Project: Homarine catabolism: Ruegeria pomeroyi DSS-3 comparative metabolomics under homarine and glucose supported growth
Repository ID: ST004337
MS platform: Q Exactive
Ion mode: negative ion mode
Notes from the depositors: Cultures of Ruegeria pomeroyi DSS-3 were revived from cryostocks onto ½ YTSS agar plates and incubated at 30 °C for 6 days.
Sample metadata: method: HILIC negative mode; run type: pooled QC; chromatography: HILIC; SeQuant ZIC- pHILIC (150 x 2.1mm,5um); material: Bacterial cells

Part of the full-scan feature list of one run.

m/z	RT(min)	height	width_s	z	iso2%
61.987	2.60	1.5e6	7	-	-
124.990	2.63	4.4e5	6	-	-
124.990	2.74	7.1e5	13	-	-
116.927	2.74	7.0e5	28	-	-
61.987	2.87	1.7e6	19	-	-
106.040	2.98	5.0e6	9	1	-
61.987	2.98	1.7e6	6	-	-
107.035	2.98	1.0e6	9	-	-
109.039	2.98	8.1e5	9	1	-
132.056	2.98	7.1e5	8	1	-
65.013	2.98	4.6e5	8	-	-
82.040	2.98	4.5e5	8	-	-
145.051	2.98	4.1e5	8	-	-
92.024	2.98	4.0e5	8	-	-
129.060	3.11	4.1e6	16	1	-
61.987	3.17	1.8e6	9	-	-
116.927	3.20	6.8e5	23	-	-
61.987	3.30	1.6e6	4	-	-
121.051	3.30	4.2e5	4	-	-
61.987	3.46	1.7e6	19	-	-
186.006	3.87	6.1e5	18	-	-
82.040	3.87	4.7e5	21	-	-
158.045	3.93	4.2e5	27	1	-
116.927	3.95	6.1e5	30	-	-
82.953	3.99	5.2e5	12	-	-
207.066	4.03	5.0e5	8	1	-
106.040	4.04	5.4e6	10	1	1
107.035	4.04	1.2e6	10	1	-
132.056	4.04	8.3e5	4	-	-
109.039	4.04	7.2e5	10	-	-
91.029	4.04	5.8e5	21	-	-
120.055	4.04	4.8e5	4	-	-
145.051	4.04	4.0e5	10	-	-
61.987	4.06	1.6e6	8	-	-
76.969	4.07	6.0e5	4	-	-
76.969	4.14	6.7e5	35	-	-
116.927	4.14	5.6e5	54	-	-
61.987	4.18	1.6e6	10	-	-
61.987	4.33	1.7e6	5	-	-
109.039	4.36	7.9e5	12	1	-
82.040	4.36	4.1e5	11	-	-
61.987	4.38	1.7e6	3	-	-
61.987	4.47	1.8e6	7	-	-
172.957	4.52	6.7e5	154	-	-
134.046	4.80	1.2e6	31	1	-
62.984	4.83	1.1e6	4	-	-
109.039	4.91	3.8e5	6	-	-
62.984	4.97	3.1e6	18	-	-
132.056	4.97	6.8e5	17	1	-
82.040	4.97	5.7e5	15	-	-
92.024	4.97	4.7e5	17	-	-
61.987	4.99	1.9e7	19	-	-
146.965	4.99	6.1e5	22	-	-
103.039	5.01	5.6e5	10	-	-
80.964	5.23	7.2e5	33	-	-
179.087	5.26	1.1e6	35	-	-
76.969	5.32	7.3e5	50	-	-
61.987	5.41	2.2e6	5	-	-
132.056	5.59	5.6e5	15	-	-
61.987	5.63	1.8e6	13	-	-
103.039	5.63	1.5e6	50	-	-
106.040	5.69	5.0e6	20	1	1
83.024	5.69	1.6e6	9	1	-
107.035	5.69	1.1e6	22	1	-
82.040	5.69	5.6e5	9	-	-
92.024	5.69	4.7e5	8	-	-
145.051	5.69	4.3e5	22	1	-
82.029	5.69	4.1e5	9	-	-
68.013	5.69	4.1e5	8	-	-
98.948	5.82	5.1e5	33	-	-
61.987	5.83	1.8e6	12	-	-
139.058	6.04	4.0e5	24	1	-
145.051	6.10	4.9e5	5	-	-
61.987	6.13	1.6e6	5	-	-
65.013	6.18	5.0e5	12	-	-
92.024	6.18	4.4e5	11	-	-
82.040	6.19	5.1e5	10	-	-
61.987	6.30	1.7e6	11	-	-
109.039	6.32	8.2e5	7	-	-
61.987	6.46	1.8e6	7	-	-
61.987	6.53	1.7e6	6	-	-
61.995	6.56	3.4e6	4	-	-
106.040	6.60	7.1e6	4	1	3
107.035	6.60	4.4e6	4	1	-
132.056	6.60	1.7e6	4	1	-
109.039	6.60	1.6e6	4	1	-
133.051	6.60	1.2e6	4	-	-
91.029	6.60	1.0e6	4	1	-
131.035	6.60	9.7e5	4	-	-
121.051	6.60	9.6e5	4	-	-
134.035	6.60	9.1e5	4	-	-
145.051	6.60	8.7e5	4	1	-
148.051	6.60	8.3e5	4	-	-
120.055	6.60	7.7e5	4	-	-
163.062	6.60	7.5e5	4	-	-
122.035	6.60	7.5e5	4	-	-
118.040	6.60	6.9e5	4	-	-
147.067	6.60	6.1e5	4	-	-
136.050	6.60	5.5e5	4	-	-
157.051	6.60	5.3e5	4	-	-
171.067	6.60	5.3e5	4	-	-
105.045	6.60	5.0e5	4	-	-
175.062	6.60	4.9e5	4	-	-
92.024	6.60	4.7e5	5	-	-
159.067	6.60	4.7e5	4	-	-
150.066	6.60	4.5e5	4	-	-
130.040	6.60	4.5e5	4	-	-
61.987	6.61	1.7e6	5	-	-
61.987	6.71	1.9e6	6	-	-
61.987	6.79	1.8e6	8	-	-
61.995	6.82	3.7e6	30	-	-
116.927	6.91	4.6e5	112	-	-
61.987	7.04	1.8e6	7	-	-
61.995	7.08	2.9e6	4	-	-
61.987	7.18	1.8e6	8	-	-
132.056	7.21	8.6e5	15	-	-
61.995	7.23	2.8e6	4	-	-
61.987	7.27	2.0e6	5	-	-
62.996	7.29	2.5e6	20	-	-
61.995	7.38	2.5e6	5	-	-
61.995	7.47	2.5e6	4	-	-
61.987	7.47	2.0e6	12	-	-
61.995	7.55	2.4e6	4	-	-
126.997	7.57	6.7e5	9	-	-
61.987	7.62	2.3e6	23	-	-
83.024	7.65	1.4e6	40	-	-
132.056	7.65	8.1e5	28	-	-
145.051	7.65	5.6e5	18	1	-
92.024	7.65	4.6e5	12	-	-
128.034	7.69	1.6e6	9	1	-
151.062	7.74	3.9e5	11	-	-
61.995	7.76	2.8e6	7	-	-
126.997	7.76	2.2e6	9	-	-
76.969	7.93	7.5e5	151	-	-
61.987	7.94	1.8e6	5	-	-
76.969	8.10	7.9e5	86	-	-
94.979	8.12	6.8e6	435	-	-
172.957	8.13	1.9e6	51	-	-
154.946	8.13	6.9e5	32	-	-
107.035	8.27	7.9e6	4	1	-
106.040	8.27	7.5e6	4	1	4
61.987	8.27	3.8e6	12	-	-
109.039	8.27	3.4e6	4	1	-
121.051	8.27	3.1e6	4	-	-
83.024	8.27	2.4e6	4	1	-
66.008	8.27	2.2e6	5	-	-
132.056	8.27	2.1e6	4	1	-
122.035	8.27	1.7e6	4	-	-
82.040	8.27	1.7e6	4	-	-
145.051	8.27	1.6e6	4	1	-
133.051	8.27	1.5e6	4	-	-
134.035	8.27	1.5e6	4	-	-
91.029	8.27	1.5e6	4	-	-
148.051	8.27	1.5e6	4	-	-
136.050	8.27	1.5e6	4	-	-
166.053	8.27	1.2e6	541	1	-
131.035	8.27	1.2e6	4	-	-
163.062	8.27	1.1e6	4	-	-
68.013	8.27	1.0e6	4	-	-
95.024	8.27	9.5e5	4	-	-
120.055	8.27	9.5e5	4	-	-
118.040	8.27	8.8e5	4	-	-
92.024	8.27	8.3e5	4	-	-
175.062	8.27	8.3e5	4	-	-
124.050	8.27	7.4e5	4	-	-
108.019	8.27	7.2e5	5	-	-
150.066	8.27	7.1e5	4	-	-
147.067	8.27	6.9e5	4	-	-
98.948	8.27	6.2e5	24	-	-
72.992	8.27	6.0e5	7	-	-
110.035	8.27	5.9e5	4	-	-
105.045	8.27	5.6e5	4	-	-
123.055	8.27	5.6e5	4	-	-
161.046	8.27	5.4e5	5	-	-
111.019	8.27	5.4e5	4	-	-
149.046	8.27	5.2e5	4	-	-
171.067	8.27	5.2e5	4	-	-
119.024	8.27	5.1e5	4	-	-
65.013	8.27	5.1e5	9	-	-
98.023	8.27	5.1e5	4	-	-
84.019	8.27	5.0e5	7	-	-
130.040	8.27	4.9e5	4	-	-
159.067	8.27	4.9e5	4	-	-
135.066	8.27	4.8e5	6	-	-
97.039	8.27	4.8e5	4	-	-
125.034	8.27	4.8e5	4	-	-
162.066	8.27	4.7e5	4	-	-
157.051	8.27	4.5e5	4	-	-
177.077	8.27	4.5e5	4	-	-
160.062	8.27	4.4e5	7	-	-
152.045	8.27	4.3e5	4	-	-
138.066	8.27	4.3e5	4	-	-
164.046	8.27	4.1e5	6	-	-
99.019	8.27	4.1e5	4	-	-
90.008	8.27	4.0e5	5	-	-
121.040	8.27	3.9e5	4	-	-
94.003	8.27	3.8e5	9	-	-
356.875	8.41	6.4e5	21	-	-
61.995	8.46	4.4e6	61	-	-
140.918	8.46	2.5e6	24	-	-
